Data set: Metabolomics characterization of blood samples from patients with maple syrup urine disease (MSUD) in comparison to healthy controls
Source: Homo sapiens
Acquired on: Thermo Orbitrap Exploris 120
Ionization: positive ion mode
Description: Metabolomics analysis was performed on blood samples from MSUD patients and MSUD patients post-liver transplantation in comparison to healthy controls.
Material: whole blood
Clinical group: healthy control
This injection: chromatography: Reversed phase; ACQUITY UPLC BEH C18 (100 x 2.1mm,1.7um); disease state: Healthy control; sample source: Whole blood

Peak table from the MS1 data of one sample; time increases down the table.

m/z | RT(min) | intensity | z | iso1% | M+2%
159.1129 | 1.57 | 3.5e5 | - | - | -
384.1330 | 1.57 | 3.3e5 | - | - | -
418.2304 | 1.57 | 2.7e5 | - | - | -
408.1430 | 1.57 | 2.1e5 | - | - | -
522.2902 | 1.58 | 1.4e6 | 2 | 65 | -
621.8202 | 1.58 | 1.2e6 | - | - | -
478.1493 | 1.58 | 1.2e6 | - | - | -
240.1019 | 1.58 | 1.1e6 | - | - | -
456.6448 | 1.58 | 1.0e6 | - | - | -
240.1805 | 1.58 | 9.4e5 | - | - | -
621.9455 | 1.58 | 9.3e5 | - | - | -
221.0921 | 1.58 | 8.5e5 | - | - | -
191.0815 | 1.58 | 8.5e5 | - | - | -
456.8453 | 1.58 | 8.4e5 | - | - | -
294.1012 | 1.58 | 8.3e5 | - | - | -
78.8980 | 1.58 | 7.1e5 | - | - | -
78.8821 | 1.58 | 6.7e5 | - | - | -
572.3002 | 1.58 | 6.2e5 | 3 | 86 | -
457.0458 | 1.58 | 5.8e5 | - | - | -
407.7151 | 1.58 | 5.5e5 | - | - | -
92.0105 | 1.58 | 5.1e5 | - | - | -
412.7109 | 1.58 | 5.0e5 | 2 | 64 | -
78.8662 | 1.58 | 5.0e5 | - | - | -
457.2465 | 1.58 | 4.9e5 | - | - | -
78.9139 | 1.58 | 4.8e5 | - | - | -
489.0568 | 1.58 | 4.7e5 | - | - | -
92.0291 | 1.58 | 4.6e5 | - | - | -
230.6602 | 1.58 | 4.0e5 | - | - | -
363.1275 | 1.58 | 3.7e5 | - | - | -
570.5542 | 1.58 | 3.5e5 | - | - | -
526.2697 | 1.58 | 3.5e5 | - | - | -
386.1210 | 1.58 | 3.4e5 | - | - | -
239.1390 | 1.58 | 3.3e5 | - | - | -
260.6436 | 1.58 | 3.1e5 | - | - | -
243.1704 | 1.58 | 2.7e5 | - | - | -
446.2246 | 1.58 | 2.2e5 | - | - | -
131.0493 | 1.58 | 1.5e6 | - | - | -
246.1448 | 1.58 | 1.5e6 | 2 | 23 | -
630.7834 | 1.58 | 1.4e6 | 2 | 54 | -
219.1339 | 1.58 | 1.4e6 | - | - | -
830.7558 | 1.58 | 1.3e6 | 3 | 82 | -
800.3556 | 1.58 | 1.1e6 | - | - | -
202.0777 | 1.58 | 1.1e6 | - | - | -
461.2632 | 1.58 | 1.1e6 | - | - | -
461.0124 | 1.58 | 1.1e6 | 2 | 65 | -
167.0835 | 1.58 | 1.0e6 | - | - | -
712.0766 | 1.58 | 1.0e6 | - | - | -
712.2198 | 1.58 | 9.7e5 | - | - | -
244.6632 | 1.58 | 9.1e5 | - | - | -
479.0224 | 1.58 | 8.4e5 | - | - | -
192.0655 | 1.58 | 8.4e5 | - | - | -
358.1261 | 1.58 | 7.9e5 | - | - | -
712.5073 | 1.58 | 7.7e5 | - | - | -
623.4440 | 1.58 | 7.3e5 | - | - | -
450.7611 | 1.58 | 5.8e5 | - | - | -
283.6684 | 1.58 | 5.7e5 | - | - | -
380.1483 | 1.58 | 5.6e5 | - | - | -
614.3476 | 1.58 | 5.2e5 | 3 | 123 | -
261.6497 | 1.58 | 5.2e5 | - | - | -
194.1175 | 1.58 | 5.0e5 | - | - | -
652.8056 | 1.58 | 4.8e5 | - | - | -
260.1605 | 1.58 | 4.8e5 | - | - | -
245.1446 | 1.58 | 4.4e5 | - | - | -
103.0545 | 1.58 | 4.3e5 | - | - | -
431.4266 | 1.58 | 4.3e5 | - | - | -
325.6788 | 1.58 | 3.8e5 | - | - | -
609.2756 | 1.58 | 3.8e5 | - | - | -
302.1961 | 1.58 | 3.6e5 | - | - | -
761.1453 | 1.58 | 3.4e5 | - | - | -
216.1231 | 1.58 | 3.3e5 | - | - | -
81.5206 | 1.58 | 3.2e5 | - | - | -
345.2130 | 1.58 | 3.2e5 | - | - | -
611.3199 | 1.58 | 2.9e5 | - | - | -
550.2066 | 1.58 | 2.7e5 | - | - | -
242.6656 | 1.58 | 2.7e5 | - | - | -
519.1884 | 1.58 | 2.7e5 | - | - | -
485.5718 | 1.58 | 2.5e5 | - | - | -
534.1753 | 1.58 | 2.5e5 | - | - | -
536.1909 | 1.58 | 2.2e5 | - | - | -
712.3631 | 1.59 | 1.1e6 | - | - | -
609.1177 | 1.59 | 1.1e6 | - | - | -
523.2668 | 1.59 | 1.1e6 | 3 | 75 | -
189.1233 | 1.59 | 1.1e6 | - | - | -
308.0910 | 1.59 | 1.0e6 | - | - | -
388.6132 | 1.59 | 9.7e5 | - | - | -
425.1669 | 1.59 | 9.5e5 | - | - | -
608.9172 | 1.59 | 9.2e5 | - | - | -
251.6654 | 1.59 | 8.8e5 | - | - | -
287.1607 | 1.59 | 8.3e5 | - | - | -
431.0255 | 1.59 | 8.2e5 | - | - | -
478.7718 | 1.59 | 7.8e5 | 2 | 51 | -
538.7813 | 1.59 | 7.6e5 | - | - | -
309.6476 | 1.59 | 7.5e5 | - | - | -
698.3777 | 1.59 | 6.9e5 | 2 | 68 | -
494.1804 | 1.59 | 6.7e5 | - | - | -
465.9202 | 1.59 | 6.4e5 | - | - | -
538.5304 | 1.59 | 6.0e5 | - | - | -
431.2263 | 1.59 | 5.8e5 | - | - | -
220.1180 | 1.59 | 5.7e5 | - | - | -
508.1960 | 1.59 | 5.7e5 | - | - | -
830.5888 | 1.59 | 5.7e5 | 3 | 105 | -
652.3298 | 1.59 | 5.4e5 | - | - | -
568.2947 | 1.59 | 5.3e5 | - | - | -
672.3446 | 1.59 | 5.3e5 | - | - | -
394.8751 | 1.59 | 5.1e5 | - | - | -
543.6152 | 1.59 | 4.9e5 | - | - | -
601.3196 | 1.59 | 4.9e5 | - | - | -
489.2568 | 1.59 | 4.3e5 | - | - | -
407.5478 | 1.59 | 4.1e5 | - | - | -
433.2655 | 1.59 | 4.1e5 | - | - | -
203.0855 | 1.59 | 3.9e5 | - | - | -
831.9222 | 1.59 | 3.8e5 | - | - | -
630.3096 | 1.59 | 3.5e5 | - | - | -
388.1627 | 1.59 | 3.3e5 | - | - | -
466.1844 | 1.59 | 2.7e5 | - | - | -
486.1652 | 1.59 | 2.7e5 | - | - | -
439.2662 | 1.59 | 2.5e5 | - | - | -
98.5123 | 1.59 | 1.3e6 | - | - | -
247.1288 | 1.59 | 1.3e6 | - | - | -
403.2326 | 1.59 | 1.1e6 | - | - | -
253.1182 | 1.59 | 1.1e6 | - | - | -
370.2264 | 1.59 | 1.0e6 | 2 | 45 | -
654.2081 | 1.59 | 8.8e5 | - | - | -
229.6578 | 1.59 | 7.8e5 | - | - | -
276.6328 | 1.59 | 6.8e5 | - | - | -
100.0760 | 1.59 | 6.5e5 | - | - | -
261.1308 | 1.59 | 6.4e5 | - | - | -
351.7001 | 1.59 | 6.2e5 | - | - | -
520.1962 | 1.59 | 5.9e5 | - | - | -
146.0601 | 1.59 | 5.3e5 | - | - | -
747.9120 | 1.59 | 5.2e5 | - | - | -
276.1805 | 1.59 | 4.6e5 | - | - | -
255.6552 | 1.59 | 4.4e5 | - | - | -
111.5194 | 1.59 | 4.3e5 | - | - | -
429.2345 | 1.59 | 4.3e5 | - | - | -
643.8330 | 1.59 | 4.1e5 | - | - | -
403.2190 | 1.59 | 3.9e5 | - | - | -
123.0555 | 1.59 | 3.5e5 | - | - | -
304.1502 | 1.59 | 3.3e5 | - | - | -
223.1076 | 1.59 | 3.3e5 | - | - | -
197.1285 | 1.59 | 2.9e5 | - | - | -
170.0811 | 1.60 | 1.1e6 | - | - | -
263.1389 | 1.60 | 8.4e5 | - | - | -
589.7162 | 1.60 | 7.1e5 | - | - | -
267.1339 | 1.60 | 6.9e5 | - | - | -
476.1696 | 1.60 | 6.4e5 | - | - | -
666.7472 | 1.60 | 5.4e5 | - | - | -
102.0341 | 1.60 | 5.4e5 | - | - | -
100.0115 | 1.60 | 5.3e5 | - | - | -
586.2854 | 1.60 | 5.2e5 | - | - | -
454.2381 | 1.60 | 5.0e5 | - | - | -
82.5372 | 1.60 | 4.8e5 | - | - | -
598.7992 | 1.60 | 4.5e5 | - | - | -
364.1866 | 1.60 | 4.4e5 | - | - | -
511.1909 | 1.60 | 4.2e5 | - | - | -
437.2000 | 1.60 | 4.0e5 | - | - | -
522.2117 | 1.60 | 2.6e5 | - | - | -
112.0182 | 1.60 | 7.5e5 | - | - | -
448.1744 | 1.60 | 7.0e5 | 1 | 36 | -
478.1855 | 1.60 | 6.6e5 | - | - | -
506.1803 | 1.60 | 6.2e5 | - | - | -
490.1854 | 1.60 | 6.0e5 | - | - | -
414.1888 | 1.60 | 5.8e5 | - | - | -
414.1614 | 1.60 | 5.2e5 | - | - | -
654.4916 | 1.60 | 5.0e5 | - | - | -
531.2568 | 1.60 | 4.9e5 | - | - | -
464.1695 | 1.60 | 4.5e5 | - | - | -
387.1553 | 1.60 | 4.3e5 | - | - | -
696.5616 | 1.60 | 3.0e5 | - | - | -
512.1984 | 1.60 | 2.8e5 | - | - | -
449.1640 | 1.60 | 1.9e5 | - | - | -
696.1605 | 1.61 | 1.4e6 | - | - | -
579.9671 | 1.61 | 1.3e6 | 3 | 83 | -
952.1884 | 1.61 | 1.2e6 | - | - | -
413.1539 | 1.61 | 1.1e6 | - | - | -
245.1860 | 1.61 | 1.0e6 | - | - | -
953.0781 | 1.61 | 9.9e5 | - | - | -
579.7999 | 1.61 | 9.8e5 | 3 | 171 | -
574.0602 | 1.61 | 9.1e5 | 2 | 92 | -
408.1798 | 1.61 | 7.6e5 | - | - | -
696.3613 | 1.61 | 7.3e5 | - | - | -
715.3115 | 1.61 | 6.7e5 | - | - | -
420.1614 | 1.61 | 5.6e5 | - | - | -
378.1509 | 1.61 | 5.4e5 | - | - | -
869.6985 | 1.61 | 4.4e5 | - | - | -
927.2425 | 1.61 | 4.4e5 | - | - | -
855.7684 | 1.61 | 4.3e5 | - | - | -
520.2662 | 1.61 | 4.2e5 | - | - | -
869.4481 | 1.61 | 4.2e5 | 2 | 79 | -
942.7810 | 1.61 | 4.2e5 | - | - | -
783.3400 | 1.61 | 4.0e5 | - | - | -
704.9729 | 1.61 | 3.8e5 | 3 | 163 | -
110.0203 | 1.61 | 3.2e5 | - | - | -
930.5503 | 1.61 | 3.2e5 | - | - | -
275.6249 | 1.61 | 3.0e5 | - | - | -
503.1935 | 1.61 | 2.9e5 | - | - | -
651.1296 | 1.61 | 2.9e5 | - | - | -
781.5192 | 1.61 | 2.8e5 | - | - | -
710.1417 | 1.61 | 2.3e5 | - | - | -
610.7391 | 1.61 | 2.1e5 | - | - | -
545.3039 | 1.61 | 1.6e6 | 2 | 74 | -
385.1588 | 1.61 | 1.6e6 | 2 | 37 | -
857.9718 | 1.61 | 1.3e6 | - | - | -
279.6332 | 1.61 | 1.1e6 | - | - | -
399.1561 | 1.61 | 1.1e6 | - | - | -
780.1569 | 1.61 | 1.0e6 | - | - | -
436.1740 | 1.61 | 8.5e5 | - | - | -
491.1936 | 1.61 | 8.1e5 | 2 | 57 | -
384.1511 | 1.61 | 8.0e5 | - | - | -
560.9700 | 1.61 | 7.7e5 | 3 | 69 | -
612.6950 | 1.61 | 7.5e5 | - | - | -
705.2238 | 1.61 | 7.4e5 | - | - | -
748.4148 | 1.61 | 6.7e5 | - | - | -
772.3695 | 1.61 | 6.7e5 | 3 | 143 | -
927.0430 | 1.61 | 6.3e5 | - | - | -
524.5126 | 1.61 | 6.3e5 | 2 | 88 | -
769.0614 | 1.61 | 6.2e5 | - | - | -
709.8900 | 1.61 | 6.1e5 | 1 | 73 | -
926.8424 | 1.61 | 6.0e5 | - | - | -
778.1554 | 1.61 | 5.8e5 | - | - | -
79.4054 | 1.61 | 5.8e5 | - | - | -
855.0449 | 1.61 | 5.6e5 | - | - | -
778.0624 | 1.61 | 5.5e5 | - | - | -
86.6240 | 1.61 | 5.3e5 | - | - | -
856.9704 | 1.61 | 5.3e5 | - | - | -
428.2044 | 1.61 | 5.2e5 | - | - | -
726.7357 | 1.61 | 5.1e5 | 3 | 149 | -
86.6139 | 1.61 | 4.9e5 | - | - | -
778.2465 | 1.61 | 4.8e5 | - | - | -
658.6699 | 1.61 | 4.7e5 | - | - | -
774.5154 | 1.61 | 4.6e5 | - | - | -
377.1432 | 1.61 | 4.5e5 | - | - | -
412.1460 | 1.61 | 4.4e5 | - | - | -
317.6537 | 1.61 | 4.4e5 | - | - | -
660.2874 | 1.61 | 4.3e5 | - | - | -
499.1909 | 1.61 | 4.3e5 | - | - | -
756.3863 | 1.61 | 4.3e5 | - | - | -
612.9805 | 1.61 | 4.2e5 | - | - | -
427.1687 | 1.61 | 4.2e5 | - | - | -
855.8680 | 1.61 | 4.0e5 | - | - | -
86.6341 | 1.61 | 4.0e5 | - | - | -
73.3058 | 1.61 | 3.9e5 | - | - | -
405.1564 | 1.61 | 3.9e5 | - | - | -
705.4739 | 1.61 | 3.9e5 | - | - | -
457.1973 | 1.61 | 3.9e5 | - | - | -
450.1902 | 1.61 | 3.8e5 | - | - | -
441.1670 | 1.61 | 3.7e5 | - | - | -
748.2908 | 1.61 | 3.6e5 | - | - | -
765.0787 | 1.61 | 3.6e5 | 3 | 114 | -
73.3229 | 1.61 | 3.5e5 | - | - | -
710.8078 | 1.61 | 3.5e5 | - | - | -
86.6442 | 1.61 | 3.5e5 | - | - | -
631.3401 | 1.61 | 3.4e5 | - | - | -
574.8124 | 1.61 | 3.3e5 | - | - | -
504.2013 | 1.61 | 3.3e5 | - | - | -
444.1714 | 1.61 | 3.2e5 | - | - | -
79.3869 | 1.61 | 3.2e5 | - | - | -
748.6662 | 1.61 | 3.1e5 | - | - | -
435.1664 | 1.61 | 3.1e5 | - | - | -
855.4738 | 1.61 | 3.0e5 | 2 | 118 | -
655.4349 | 1.61 | 2.8e5 | - | - | -
419.1535 | 1.61 | 2.8e5 | - | - | -
437.7022 | 1.61 | 2.7e5 | - | - | -
933.0593 | 1.61 | 2.6e5 | - | - | -
932.8825 | 1.61 | 2.4e5 | - | - | -
713.0579 | 1.61 | 2.4e5 | 3 | 197 | -
436.1916 | 1.61 | 2.4e5 | - | - | -
772.2025 | 1.61 | 2.3e5 | - | - | -
659.5177 | 1.61 | 1.5e6 | - | - | -
617.8714 | 1.61 | 1.2e6 | - | - | -
695.2304 | 1.61 | 1.1e6 | 3 | 91 | -
524.7633 | 1.61 | 1.1e6 | - | - | -
793.9758 | 1.61 | 1.1e6 | - | - | -
612.7665 | 1.61 | 9.5e5 | - | - | -
617.7600 | 1.61 | 9.2e5 | 3 | 63 | -
612.6234 | 1.61 | 8.4e5 | - | - | -
612.9096 | 1.61 | 8.1e5 | - | - | -
769.1523 | 1.61 | 7.7e5 | - | - | -
772.5366 | 1.61 | 6.8e5 | 3 | 90 | -
705.1402 | 1.61 | 6.4e5 | - | - | -
651.0531 | 1.61 | 6.3e5 | - | - | -
794.4051 | 1.61 | 6.2e5 | - | - | -
793.8325 | 1.61 | 6.1e5 | - | - | -
79.4146 | 1.61 | 6.0e5 | - | - | -
79.4239 | 1.61 | 5.7e5 | - | - | -
650.8995 | 1.61 | 5.6e5 | - | - | -
687.6013 | 1.61 | 4.9e5 | - | - | -
695.4816 | 1.61 | 4.8e5 | - | - | -
775.5170 | 1.61 | 4.7e5 | - | - | -
79.3961 | 1.61 | 4.7e5 | - | - | -
705.3910 | 1.61 | 4.7e5 | - | - | -
710.9736 | 1.61 | 4.6e5 | - | - | -
774.3336 | 1.61 | 4.6e5 | - | - | -
86.6038 | 1.61 | 4.6e5 | - | - | -
611.5360 | 1.61 | 4.6e5 | - | - | -
926.6408 | 1.61 | 4.5e5 | - | - | -
73.3144 | 1.61 | 4.4e5 | - | - | -
612.5518 | 1.61 | 4.2e5 | - | - | -
932.9408 | 1.61 | 4.0e5 | - | - | -
79.4331 | 1.61 | 4.0e5 | - | - | -
775.6998 | 1.61 | 3.9e5 | - | - | -
660.3634 | 1.61 | 3.7e5 | - | - | -
762.4118 | 1.61 | 3.3e5 | - | - | -
709.9732 | 1.61 | 3.2e5 | - | - | -
73.2973 | 1.61 | 3.1e5 | - | - | -
855.1883 | 1.61 | 2.9e5 | - | - | -
752.3969 | 1.61 | 2.7e5 | - | - | -
710.0569 | 1.61 | 2.6e5 | - | - | -
922.1365 | 1.61 | 2.5e5 | - | - | -
794.6925 | 1.61 | 2.4e5 | - | - | -
865.8295 | 1.61 | 2.4e5 | - | - | -
544.8672 | 1.61 | 2.2e5 | - | - | -
694.8545 | 1.62 | 1.5e6 | - | - | -
617.6484 | 1.62 | 6.0e5 | 3 | 165 | -
785.9733 | 1.62 | 4.8e5 | - | - | -
618.2050 | 1.62 | 4.7e5 | - | - | -
769.3351 | 1.62 | 3.9e5 | - | - | -
694.6033 | 1.62 | 3.9e5 | - | - | -
846.0684 | 1.62 | 3.7e5 | - | - | -
611.6471 | 1.62 | 3.6e5 | - | - | -
922.2480 | 1.62 | 3.6e5 | - | - | -
753.8159 | 1.62 | 3.5e5 | - | - | -
678.5721 | 1.62 | 3.3e5 | - | - | -
786.1164 | 1.62 | 2.7e5 | - | - | -
794.2625 | 1.62 | 7.2e5 | - | - | -
687.7269 | 1.62 | 6.1e5 | - | - | -
695.3557 | 1.62 | 5.3e5 | - | - | -
785.8307 | 1.62 | 4.2e5 | - | - | -
753.9599 | 1.62 | 2.2e5 | - | - | -
794.5475 | 1.63 | 2.9e5 | - | - | -
766.3933 | 1.63 | 1.6e5 | - | - | -
611.7583 | 1.64 | 2.5e5 | - | - | -
691.7131 | 1.64 | 2.2e5 | - | - | -
847.1168 | 1.65 | 3.7e5 | - | - | -
498.2008 | 1.65 | 3.8e5 | - | - | -
241.2036 | 1.65 | 3.7e5 | - | - | -
429.6860 | 1.65 | 2.4e5 | - | - | -
446.1955 | 1.66 | 1.4e6 | 1 | 42 | -
265.1183 | 1.66 | 1.0e6 | - | - | -
90.5259 | 1.66 | 9.7e5 | - | - | -
449.2002 | 1.66 | 9.6e5 | 2 | 51 | -
450.2081 | 1.66 | 9.5e5 | - | - | -
840.1484 | 1.66 | 8.5e5 | 2 | 52 | -
430.1257 | 1.66 | 4.5e5 | - | - | -
448.1745 | 1.66 | 4.1e5 | - | - | -
441.1840 | 1.66 | 3.8e5 | - | - | -
405.1744 | 1.66 | 3.5e5 | - | - | -
82.5371 | 1.66 | 3.4e5 | - | - | -
442.6937 | 1.66 | 3.1e5 | - | - | -
478.2218 | 1.66 | 1.6e6 | 1 | 36 | -
188.0706 | 1.66 | 1.5e6 | - | - | -
494.2168 | 1.66 | 1.4e6 | - | - | -
478.1854 | 1.66 | 1.1e6 | - | - | -
550.2433 | 1.66 | 1.0e6 | - | - | -
840.5060 | 1.66 | 9.7e5 | - | - | -
460.1749 | 1.66 | 8.8e5 | - | - | -
548.2275 | 1.66 | 7.7e5 | - | - | -
492.2372 | 1.66 | 7.7e5 | - | - | -
333.1481 | 1.66 | 7.5e5 | - | - | -
422.1954 | 1.66 | 7.5e5 | - | - | -
408.1791 | 1.66 | 7.3e5 | - | - | -
506.2165 | 1.66 | 6.9e5 | - | - | -
132.1020 | 1.66 | 6.7e5 | - | - | -
420.1794 | 1.66 | 6.7e5 | - | - | -
245.1860 | 1.66 | 6.4e5 | - | - | -
612.3512 | 1.66 | 5.9e5 | - | - | -
412.2095 | 1.66 | 5.8e5 | - | - | -
474.1906 | 1.66 | 5.6e5 | - | - | -
190.0896 | 1.66 | 5.5e5 | - | - | -
536.2276 | 1.66 | 5.3e5 | - | - | -
534.2119 | 1.66 | 5.1e5 | - | - | -
562.2428 | 1.66 | 5.0e5 | - | - | -
904.5442 | 1.66 | 5.0e5 | - | - | -
552.2592 | 1.66 | 5.0e5 | - | - | -
260.1857 | 1.66 | 4.9e5 | - | - | -
246.1700 | 1.66 | 4.8e5 | - | - | -
692.3069 | 1.66 | 4.7e5 | - | - | -
171.1380 | 1.66 | 4.7e5 | - | - | -
840.7922 | 1.66 | 4.4e5 | - | - | -
450.1900 | 1.66 | 4.2e5 | - | - | -
437.1822 | 1.66 | 3.8e5 | - | - | -
158.9614 | 1.66 | 3.8e5 | - | - | -
427.1685 | 1.66 | 3.7e5 | - | - | -
626.3306 | 1.66 | 1.5e6 | 1 | 35 | -
904.6971 | 1.66 | 1.5e6 | - | - | -
520.2326 | 1.66 | 1.5e6 | - | - | -
840.2198 | 1.66 | 1.5e6 | - | - | -
905.0819 | 1.66 | 1.4e6 | - | - | -
448.2111 | 1.66 | 1.4e6 | - | - | -
674.2958 | 1.66 | 1.3e6 | 1 | 32 | -
612.3147 | 1.66 | 1.2e6 | 1 | 33 | -
534.2483 | 1.66 | 1.2e6 | 1 | 25 | -
904.6208 | 1.66 | 1.2e6 | - | - | -
905.1594 | 1.66 | 1.1e6 | - | - | -
905.2370 | 1.66 | 1.1e6 | - | - | -
676.3118 | 1.66 | 1.1e6 | - | - | -
610.3360 | 1.66 | 1.0e6 | 1 | 28 | -
840.2916 | 1.66 | 1.0e6 | - | - | -
592.2888 | 1.66 | 9.5e5 | - | - | -
840.4347 | 1.66 | 9.1e5 | - | - | -
